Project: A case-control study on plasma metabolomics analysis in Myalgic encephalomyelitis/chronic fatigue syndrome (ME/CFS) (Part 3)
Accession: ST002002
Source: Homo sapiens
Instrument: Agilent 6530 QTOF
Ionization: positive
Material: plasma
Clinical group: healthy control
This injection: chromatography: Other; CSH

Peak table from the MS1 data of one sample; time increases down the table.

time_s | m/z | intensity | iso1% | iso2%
222 | 592.949 | 3.2e3 | 60 | -
222 | 239.149 | 3.1e3 | - | -
222 | 151.095 | 3.1e3 | - | -
222 | 521.889 | 2.9e3 | - | -
222 | 368.265 | 2.3e3 | - | -
222 | 640.533 | 7.2e3 | 41 | -
222 | 436.334 | 4.8e3 | - | -
222 | 750.564 | 3.0e3 | - | -
222 | 572.362 | 2.3e3 | - | -
223 | 673.527 | 8.6e3 | 67 | -
223 | 250.987 | 5.2e3 | - | -
223 | 548.925 | 4.8e3 | - | -
223 | 450.353 | 4.0e3 | - | -
223 | 393.289 | 2.7e3 | - | -
223 | 300.288 | 5.8e3 | - | -
223 | 138.126 | 3.8e3 | - | -
224 | 596.509 | 7.7e3 | 28 | -
224 | 178.121 | 4.1e3 | - | -
224 | 751.573 | 2.7e3 | - | -
224 | 199.171 | 3.3e3 | - | -
224 | 560.954 | 3.0e3 | - | -
224 | 219.205 | 2.4e3 | - | -
225 | 450.360 | 3.2e3 | - | -
225 | 552.478 | 5.8e3 | - | -
225 | 385.333 | 3.1e3 | - | -
226 | 552.485 | 4.9e3 | - | -
226 | 436.333 | 4.5e3 | - | -
226 | 560.948 | 3.5e3 | - | -
226 | 206.092 | 2.8e3 | - | -
226 | 568.434 | 2.6e3 | - | -
226 | 254.242 | 2.5e3 | - | -
226 | 239.152 | 2.4e3 | - | -
226 | 612.409 | 2.3e3 | - | -
228 | 614.410 | 3.2e3 | - | -
228 | 338.089 | 3.2e3 | - | -
228 | 255.235 | 5.8e3 | - | -
228 | 508.449 | 3.6e3 | - | -
228 | 533.911 | 2.9e3 | - | -
229 | 420.319 | 5.1e3 | - | -
229 | 267.254 | 4.5e3 | - | -
230 | 151.097 | 3.0e3 | - | -
231 | 281.255 | 2.7e3 | - | -
231 | 450.358 | 2.5e3 | - | -
231 | 520.435 | 8.5e3 | - | -
231 | 339.344 | 2.5e3 | - | -
232 | 258.099 | 3.7e3 | - | -
232 | 302.144 | 3.0e3 | - | -
232 | 214.090 | 3.0e3 | - | -
232 | 162.116 | 2.8e3 | - | -
232 | 439.461 | 2.5e3 | - | -
232 | 548.454 | 2.3e3 | - | -
232 | 300.145 | 7.3e3 | - | -
232 | 242.223 | 3.7e3 | - | -
232 | 344.227 | 2.5e3 | - | -
233 | 463.351 | 5.4e3 | - | -
233 | 582.394 | 2.8e3 | - | -
233 | 661.527 | 3.3e3 | - | -
233 | 323.197 | 3.3e3 | - | -
233 | 395.384 | 3.0e3 | - | -
234 | 146.154 | 5.1e3 | - | -
234 | 383.320 | 2.6e3 | - | -
234 | 568.427 | 8.5e3 | - | -
234 | 426.200 | 5.3e3 | - | -
234 | 138.124 | 4.3e3 | - | -
235 | 228.106 | 3.7e3 | - | -
235 | 521.436 | 3.2e3 | - | -
235 | 352.253 | 2.8e3 | - | -
235 | 508.860 | 2.7e3 | - | -
235 | 440.217 | 3.9e3 | - | -
235 | 205.188 | 3.5e3 | - | -
235 | 352.108 | 2.5e3 | - | -
236 | 934.640 | 7.9e3 | 50 | -
236 | 535.911 | 5.4e3 | - | -
236 | 126.107 | 2.6e3 | - | -
236 | 614.421 | 2.4e3 | - | -
236 | 166.104 | 3.6e3 | - | -
237 | 200.077 | 3.3e3 | - | -
237 | 135.083 | 6.5e3 | - | -
238 | 166.100 | 4.3e3 | - | -
238 | 272.260 | 2.8e3 | - | -
238 | 254.241 | 2.5e3 | - | -
239 | 218.121 | 2.5e3 | - | -
239 | 433.329 | 4.1e3 | 34 | -
239 | 138.127 | 3.8e3 | - | -
239 | 422.347 | 2.3e3 | - | -
240 | 524.880 | 3.4e3 | - | -
240 | 560.950 | 2.8e3 | - | -
240 | 228.208 | 7.4e3 | - | -
241 | 151.099 | 3.0e3 | - | -
241 | 153.140 | 2.9e3 | - | -
241 | 238.208 | 2.3e3 | - | -
242 | 136.071 | 2.7e3 | - | -
242 | 924.011 | 2.4e3 | - | -
242 | 352.247 | 2.4e3 | - | -
242 | 752.532 | 2.4e3 | - | -
242 | 465.388 | 2.4e3 | - | -
242 | 366.369 | 1.0e4 | 38 | -
242 | 440.216 | 4.2e3 | - | -
243 | 453.476 | 4.6e3 | - | -
243 | 214.087 | 3.4e3 | - | -
243 | 239.148 | 3.0e3 | - | -
243 | 450.359 | 2.7e3 | - | -
243 | 518.884 | 2.7e3 | - | -
244 | 338.339 | 3.7e3 | - | -
244 | 302.144 | 2.7e3 | - | -
245 | 300.146 | 6.1e3 | - | -
245 | 484.470 | 3.2e3 | - | -
245 | 592.946 | 3.2e3 | - | -
245 | 502.827 | 2.3e3 | - | -
245 | 206.091 | 3.1e3 | - | -
245 | 450.353 | 2.4e3 | - | -
246 | 338.093 | 4.7e3 | - | -
247 | 419.311 | 2.8e3 | - | -
247 | 500.462 | 2.5e3 | - | -
247 | 776.234 | 4.4e3 | - | -
247 | 566.940 | 4.1e3 | - | -
248 | 240.226 | 9.2e3 | - | -
248 | 399.344 | 5.3e3 | - | -
248 | 267.255 | 5.1e3 | - | -
248 | 777.232 | 3.7e3 | 69 | 40
248 | 924.021 | 3.2e3 | - | -
248 | 269.249 | 3.1e3 | - | -
248 | 219.204 | 3.0e3 | - | -
248 | 367.264 | 6.0e3 | - | -
248 | 464.385 | 4.0e3 | - | -
249 | 570.442 | 9.6e3 | - | -
249 | 571.444 | 6.6e3 | - | -
249 | 778.558 | 2.3e3 | 51 | -
249 | 242.225 | 3.6e3 | - | -
250 | 739.514 | 6.4e3 | 61 | -
250 | 781.503 | 3.8e3 | - | -
250 | 697.524 | 5.9e3 | - | -
250 | 228.103 | 4.9e3 | - | -
250 | 200.077 | 3.3e3 | - | -
251 | 782.496 | 2.9e3 | - | -
251 | 255.235 | 6.0e3 | - | -
251 | 138.125 | 3.5e3 | - | -
252 | 806.552 | 3.2e3 | - | -
252 | 755.489 | 2.6e3 | 61 | 57
252 | 151.098 | 2.4e3 | - | -
252 | 242.121 | 4.0e3 | - | -
252 | 138.906 | 3.0e3 | - | -
253 | 522.462 | 6.6e3 | 41 | -
253 | 230.139 | 5.1e3 | - | -
253 | 538.367 | 4.6e3 | - | -
253 | 536.479 | 4.1e3 | 37 | -
253 | 300.144 | 6.2e3 | - | -
253 | 614.414 | 4.5e3 | 32 | -
253 | 764.583 | 2.3e3 | - | -
254 | 125.103 | 9.6e3 | - | -
254 | 546.493 | 7.0e3 | - | -
254 | 300.287 | 6.3e3 | - | -
254 | 765.538 | 4.5e3 | - | -
254 | 549.483 | 3.1e3 | - | -
254 | 206.090 | 2.8e3 | - | -
254 | 530.901 | 2.6e3 | - | -
255 | 778.541 | 9.8e3 | 53 | -
255 | 205.188 | 3.3e3 | - | -
255 | 352.245 | 2.9e3 | - | -
255 | 517.464 | 8.6e3 | - | -
255 | 496.349 | 3.4e3 | - | -
255 | 869.645 | 3.0e3 | - | -
256 | 441.383 | 5.3e3 | - | -
256 | 200.075 | 4.7e3 | - | -
256 | 723.541 | 7.4e3 | 49 | -
256 | 367.267 | 7.1e3 | - | -
256 | 592.953 | 3.0e3 | - | -
256 | 678.508 | 2.9e3 | - | -
256 | 724.540 | 2.8e3 | - | -
257 | 495.344 | 9.4e3 | - | -
257 | 534.453 | 5.2e3 | 41 | -
257 | 521.892 | 2.9e3 | - | -
257 | 599.503 | 8.8e3 | 42 | -
257 | 488.428 | 3.0e3 | - | -
257 | 807.528 | 2.9e3 | - | -
257 | 381.288 | 2.8e3 | - | -
257 | 138.125 | 4.4e3 | - | -
257 | 136.068 | 3.2e3 | - | -
257 | 859.529 | 3.1e3 | - | -
257 | 283.264 | 2.9e3 | - | -
258 | 780.551 | 1.1e4 | 63 | 22
258 | 766.542 | 3.7e3 | 33 | -
258 | 545.924 | 2.5e3 | - | -
259 | 804.554 | 8.6e3 | 53 | -
259 | 429.370 | 4.9e3 | - | -
259 | 440.218 | 3.6e3 | - | -
259 | 826.425 | 3.6e3 | 48 | 74
259 | 614.412 | 3.3e3 | 57 | -
259 | 323.194 | 2.6e3 | - | -
259 | 548.927 | 3.3e3 | - | -
259 | 502.824 | 2.3e3 | - | -
260 | 518.458 | 3.6e3 | - | -
260 | 548.487 | 3.2e3 | - | -
260 | 453.228 | 6.6e3 | 27 | -
260 | 205.191 | 4.8e3 | - | -
260 | 854.563 | 3.2e3 | 57 | -
260 | 413.358 | 2.9e3 | - | -
260 | 508.864 | 2.7e3 | - | -
261 | 300.147 | 6.9e3 | - | -
261 | 533.906 | 2.7e3 | - | -
